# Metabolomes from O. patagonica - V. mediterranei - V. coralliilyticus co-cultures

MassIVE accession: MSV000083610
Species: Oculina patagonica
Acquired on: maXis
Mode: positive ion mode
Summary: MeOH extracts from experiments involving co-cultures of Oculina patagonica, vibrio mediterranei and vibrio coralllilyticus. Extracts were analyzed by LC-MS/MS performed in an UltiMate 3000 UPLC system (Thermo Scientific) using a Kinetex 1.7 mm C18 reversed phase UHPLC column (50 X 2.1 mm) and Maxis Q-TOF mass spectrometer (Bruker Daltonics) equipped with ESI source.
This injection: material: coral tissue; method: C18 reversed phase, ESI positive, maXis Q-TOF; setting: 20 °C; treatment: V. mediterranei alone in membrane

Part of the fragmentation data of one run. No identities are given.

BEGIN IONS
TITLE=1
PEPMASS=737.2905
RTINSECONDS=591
173.0647 8
173.0886 8
173.1331 9
219.0066 11
239.1178 10
299.0741 10
345.1415 12
347.8439 10
393.7752 10
403.0700 12
403.2425 11
457.2523 33
457.3995 8
458.2656 12
485.0027 7
526.0152 7
550.5165 12
564.3643 7
569.3846 100
570.1940 8
570.3857 37
571.4220 8
612.7123 7
693.1136 9
698.9980 11
734.5952 8
735.4321 11
735.5014 8
END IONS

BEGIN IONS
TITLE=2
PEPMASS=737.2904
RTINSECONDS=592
168.0566 6
171.1131 7
183.9980 6
184.0750 7
187.1124 7
211.2047 6
223.0850 6
231.1182 7
232.0037 9
252.8843 6
255.1103 4
345.1245 11
359.0337 5
388.9889 6
392.2396 4
417.3851 5
457.2534 27
458.2529 5
496.9952 7
511.1576 4
547.2037 4
565.0008 4
567.2010 4
569.3803 100
570.3760 35
572.3763 4
601.4535 5
635.3767 6
END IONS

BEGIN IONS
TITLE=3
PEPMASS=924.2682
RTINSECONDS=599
149.0429 8
167.0554 7
221.0816 9
223.0642 20
225.0376 5
239.0926 10
248.0061 5
266.9973 5
281.0504 15
282.0611 5
285.0098 15
286.0066 5
297.0794 16
299.0609 22
301.0553 9
341.0153 17
342.0231 6
355.0666 100
356.0668 32
357.0638 7
359.0247 28
371.1046 38
372.1000 7
373.0901 7
416.0358 5
429.0948 31
430.0936 12
445.1268 30
END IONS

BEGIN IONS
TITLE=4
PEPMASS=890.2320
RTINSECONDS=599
167.0530 13
207.0325 30
209.0099 14
221.0861 35
222.0632 13
225.0425 28
226.0431 25
239.0967 44
241.0879 12
259.8957 12
266.9992 28
267.9965 12
281.0459 43
285.0061 33
286.0096 18
299.0608 50
300.0695 34
341.0170 80
343.0152 12
355.0691 100
356.0881 12
357.0638 27
359.0217 55
360.0248 14
361.0217 16
400.9832 28
418.9960 13
429.0892 34
END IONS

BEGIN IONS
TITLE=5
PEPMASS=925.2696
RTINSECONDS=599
149.0457 6
221.0668 6
223.0616 10
225.0422 6
269.0038 6
281.0508 10
283.0540 6
285.0098 24
299.0606 36
303.0171 6
341.0126 17
343.0103 11
355.0721 100
355.2757 7
356.0753 38
357.0729 25
358.0688 13
359.0299 30
359.0703 6
360.0269 9
361.0242 12
371.0967 30
372.1028 10
373.1002 15
429.0881 20
430.0880 17
431.0937 10
445.1225 15
END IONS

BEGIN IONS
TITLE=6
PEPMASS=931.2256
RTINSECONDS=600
166.0716 8
179.0661 7
181.0429 6
190.8951 9
223.0580 10
299.0594 6
300.0693 5
302.0200 7
343.0067 9
344.9929 8
353.1540 5
355.0740 22
357.0419 6
357.0656 11
359.0232 11
361.0419 6
371.0964 10
372.0980 7
373.1075 6
375.2287 9
403.0069 8
431.0894 11
581.6320 6
760.6158 6
761.0022 6
929.2263 100
929.2999 8
931.2195 55
END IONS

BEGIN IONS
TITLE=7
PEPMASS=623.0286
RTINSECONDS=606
115.0742 7
117.8926 8
226.9126 7
227.9883 8
232.9769 7
233.0091 8
246.9228 7
248.9106 10
268.2160 7
309.2740 7
331.9445 8
351.0049 9
353.9708 8
361.1963 8
393.9736 11
414.0142 8
416.9767 11
438.0295 7
455.9923 15
475.9889 18
477.0049 10
477.9961 32
478.9780 12
498.4863 7
540.0061 100
540.9993 13
558.0145 39
623.0335 95
END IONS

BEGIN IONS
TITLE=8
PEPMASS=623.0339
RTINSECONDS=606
115.9668 13
116.9720 9
190.9048 9
232.9256 7
246.9345 8
263.9516 10
269.9355 9
289.9403 8
290.9093 8
302.3563 9
325.1488 8
351.9688 9
352.9570 24
353.9586 13
393.9580 10
413.9712 12
416.9496 8
429.7733 9
455.9964 15
475.9921 24
477.9888 65
478.9669 8
495.0071 8
540.0038 78
540.9670 8
541.0189 10
558.0134 22
623.0255 100
END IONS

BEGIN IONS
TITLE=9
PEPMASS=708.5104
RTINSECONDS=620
117.9569 6
232.9618 7
287.1543 5
290.9267 5
375.2321 5
439.2018 16
445.0860 5
477.3543 5
495.2014 7
495.2603 100
496.2696 25
497.2712 8
534.9881 4
543.2496 6
551.3281 93
551.4717 4
552.3214 32
553.3375 6
553.6587 5
604.9219 6
607.3243 6
607.3895 52
608.3873 29
609.3942 12
663.3870 7
663.4524 73
664.4675 21
665.4613 6
END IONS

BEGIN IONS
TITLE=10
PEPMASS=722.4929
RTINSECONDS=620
222.9554 1
262.9429 1
290.9178 1
309.0076 1
439.1961 4
440.2083 2
495.2666 24
496.2738 12
497.2692 1
551.2652 2
551.3306 25
552.3286 10
553.3166 1
607.3901 23
608.3933 6
609.4075 2
637.9877 1
663.4513 13
664.4499 4
665.3704 1
665.4370 2
683.4280 1
685.1917 1
685.3245 3
685.3654 6
685.4389 100
685.6350 2
686.4374 5
END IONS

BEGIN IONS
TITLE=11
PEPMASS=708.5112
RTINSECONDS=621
219.2108 2
363.1660 2
383.1405 4
383.8888 2
384.1447 3
439.2021 13
440.2056 5
462.9720 2
469.4031 2
495.2655 74
496.2746 25
497.2699 4
498.2741 3
551.3273 100
551.4067 4
552.3329 33
553.3350 7
554.3450 2
607.3898 62
608.3931 26
609.4200 3
663.4576 41
664.4655 11
664.6074 2
665.4697 4
680.2050 2
686.4754 2
708.5172 3
END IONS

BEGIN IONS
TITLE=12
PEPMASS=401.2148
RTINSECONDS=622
119.9518 34
126.9562 18
148.1221 23
161.9673 22
185.9799 14
227.0831 7
243.1475 12
245.0350 12
246.0928 32
248.0923 6
258.0703 16
264.0928 10
265.9959 10
267.9641 18
311.8661 13
317.1127 13
317.7499 5
319.9822 38
331.0387 11
339.9788 20
344.1493 13
346.6530 9
352.6781 100
353.1855 54
353.6847 47
354.1703 31
378.0612 18
393.9692 11
END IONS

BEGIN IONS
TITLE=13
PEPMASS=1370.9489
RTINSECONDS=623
349.8631 2
373.8805 2
418.9629 2
436.9860 2
460.4441 2
487.9714 2
551.3121 2
552.2812 2
607.3949 15
608.3890 7
609.3915 4
624.0754 2
663.3331 2
663.4500 100
664.4505 31
665.4596 17
666.4568 2
685.4375 5
686.4506 3
702.8727 2
703.9093 2
708.5099 99
708.6069 2
709.0480 2
709.5182 56
710.5245 12
711.5094 2
1160.0114 2
END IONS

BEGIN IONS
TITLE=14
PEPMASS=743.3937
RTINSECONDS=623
140.9751 7
185.0300 8
217.0823 9
221.2244 10
263.1471 7
290.7969 6
300.9869 5
304.0798 6
318.9897 8
336.9811 8
363.9991 8
392.0573 5
503.1083 6
505.0832 8
585.5003 5
587.5605 7
595.0815 5
607.1838 6
613.4371 6
660.9973 5
685.3561 6
685.4371 100
685.7604 5
686.3548 5
686.4424 51
687.4260 7
688.4287 6
739.7941 9
END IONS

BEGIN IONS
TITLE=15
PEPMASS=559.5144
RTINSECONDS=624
155.1026 10
253.0084 8
284.9704 6
330.9973 8
365.9557 6
371.1673 11
397.1100 7
421.3032 5
424.1237 10
426.8316 6
501.1691 7
520.9969 4
521.3243 4
525.4467 6
557.3613 6
559.5079 100
END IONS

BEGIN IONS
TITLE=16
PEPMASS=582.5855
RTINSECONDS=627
193.9515 6
234.0121 7
254.2509 13
257.1258 11
267.1154 9
271.2791 14
281.2971 8
282.2233 9
282.2781 100
283.2816 68
299.3072 43
300.3073 24
300.9984 11
301.3024 11
312.9778 7
318.9897 9
327.3370 18
332.8986 9
334.9830 10
351.1603 13
368.9775 6
433.3489 14
470.9560 8
500.9637 10
537.5282 35
538.5253 12
539.5699 8
546.5352 9
END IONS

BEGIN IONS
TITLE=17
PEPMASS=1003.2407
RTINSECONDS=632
120.9674 14
168.0639 9
192.9460 14
217.1237 14
223.0640 12
224.0618 9
229.0017 11
234.9656 15
261.1253 15
271.9238 12
283.0385 9
299.0581 13
303.0155 11
341.0239 12
350.9029 12
355.0668 67
369.0082 13
371.1023 10
372.1085 12
402.8746 12
405.1649 12
449.0021 10
559.5157 12
571.1913 12
602.3942 10
685.3161 12
902.9797 9
1003.2518 100
END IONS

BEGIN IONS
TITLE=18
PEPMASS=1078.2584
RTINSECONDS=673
216.9151 48
226.9501 30
250.9859 24
268.9619 28
295.0989 25
343.2225 22
356.0811 31
366.9987 32
369.0074 31
376.1001 23
398.9034 36
434.9640 40
491.0341 23
541.2803 22
557.2401 30
680.9649 29
685.4261 27
741.9747 28
749.1434 36
767.0965 27
827.0055 25
912.7180 28
912.9938 31
924.7490 27
968.9985 31
1036.9430 24
1075.3611 33
1078.2550 100
END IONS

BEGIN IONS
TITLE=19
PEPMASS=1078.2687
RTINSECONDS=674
162.0895 12
177.0450 17
200.9523 12
277.0602 19
337.1397 18
346.9115 10
368.8848 12
369.2018 17
392.9841 10
397.0227 13
401.0132 10
423.8837 12
433.0233 18
447.1197 12
450.0234 14
450.9900 16
518.3150 11
589.9465 13
635.1970 16
678.9520 13
736.8415 11
879.9213 18
946.1144 12
987.7957 14
992.9882 12
1041.0237 11
1075.7521 12
1078.2584 100
END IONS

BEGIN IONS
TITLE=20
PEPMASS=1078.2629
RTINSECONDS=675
132.9887 12
158.9614 7
184.8860 11
223.0745 8
226.9514 17
255.9348 12
301.0234 10
306.8889 15
324.9981 11
339.1716 8
356.0762 8
422.8920 7
438.0074 12
469.2234 10
473.0049 9
475.1740 9
573.2400 8
626.0310 8
735.5234 9
757.1242 9
772.8494 8
803.3354 8
1009.4359 7
1012.4581 10
1061.8589 8
1064.6865 11
1076.2208 9
1078.2617 100
END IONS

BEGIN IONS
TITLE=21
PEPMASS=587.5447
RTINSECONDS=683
148.9597 21
156.9829 15
158.9682 15
169.0061 15
195.0006 20
208.9792 16
218.9988 14
286.9838 12
289.1795 8
294.0697 11
299.0101 11
304.9789 15
312.9937 10
318.0065 20
362.9258 21
381.0465 22
383.0109 16
433.1802 8
451.3532 12
480.9637 11
481.1875 15
520.9803 11
521.0379 7
522.0859 9
545.0181 7
582.6172 5
585.4078 11
587.5380 100
END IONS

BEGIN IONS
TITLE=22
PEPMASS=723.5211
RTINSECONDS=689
173.0749 8
216.9292 9
226.9535 7
246.9364 8
252.8674 5
262.8755 7
275.1277 4
280.9387 5
326.9711 6
331.1387 6
358.3893 6
448.9669 4
449.1477 6
465.2357 5
484.9368 5
521.0193 8
583.1315 6
587.5444 100
587.6082 12
588.4619 5
588.5453 20
589.5553 11
614.8889 5
641.9954 6
679.4879 5
680.9805 6
685.4146 7
721.4786 7
END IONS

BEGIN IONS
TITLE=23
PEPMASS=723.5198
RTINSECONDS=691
185.1490 12
216.8947 14
217.0983 11
226.9466 11
265.9320 13
283.0946 15
283.9823 13
297.0249 10
317.1753 19
344.0084 16
400.9981 11
413.2600 12
417.2190 10
533.0184 10
575.7309 11
587.5456 100
588.5037 10
588.5707 45
616.3270 14
652.0109 12
655.2200 10
656.2250 11
658.9905 13
682.0096 10
684.9853 10
685.4260 30
720.1524 15
721.5446 14
END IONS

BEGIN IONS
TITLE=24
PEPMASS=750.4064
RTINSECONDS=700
158.9619 6
176.0634 6
181.0367 6
190.9631 8
220.9599 6
226.9523 5
233.9128 5
282.9332 5
297.1829 6
315.0491 5
364.0785 8
415.0453 6
462.9002 7
480.9611 6
521.2410 6
626.9966 6
635.1111 6
685.4246 5
690.2165 6
693.3539 9
709.3719 100
709.9775 6
710.3798 35
710.5203 7
711.3826 41
712.3904 15
746.4868 6
747.4951 5
END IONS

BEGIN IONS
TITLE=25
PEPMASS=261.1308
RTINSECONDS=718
115.9738 4
149.0603 4
185.0287 4
238.8849 8
259.1237 11
261.1295 100
END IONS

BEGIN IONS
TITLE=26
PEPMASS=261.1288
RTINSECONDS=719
151.0963 8
192.0255 12
201.1388 6
221.1542 7
261.1288 100
END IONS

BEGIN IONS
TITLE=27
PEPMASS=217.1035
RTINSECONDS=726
132.0765 11
158.0726 8
175.1264 12
200.0873 6
217.1028 100
END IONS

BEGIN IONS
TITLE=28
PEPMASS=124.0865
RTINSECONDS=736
105.2546 8
124.0864 100
END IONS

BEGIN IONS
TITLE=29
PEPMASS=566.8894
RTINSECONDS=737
158.9638 75
175.9049 11
215.9396 10
226.9497 100
251.8417 8
300.7931 9
310.3020 17
319.1116 8
364.1487 11
366.9409 10
387.0866 10
397.7526 9
404.0096 5
565.3864 8
END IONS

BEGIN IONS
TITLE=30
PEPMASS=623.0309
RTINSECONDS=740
127.9954 9
131.9597 10
190.9722 8
191.9634 9
207.0024 10
233.9095 8
282.8501 8
286.9409 8
331.9608 12
349.9628 9
384.7795 7
393.9647 14
395.9622 9
410.8759 7
413.8737 9
413.9709 18
415.9804 9
455.9843 15
476.0011 20
477.9895 37
478.1653 8
479.0002 9
537.9896 9
540.0096 100
541.0109 10
558.0195 34
559.0342 11
602.0272 9
END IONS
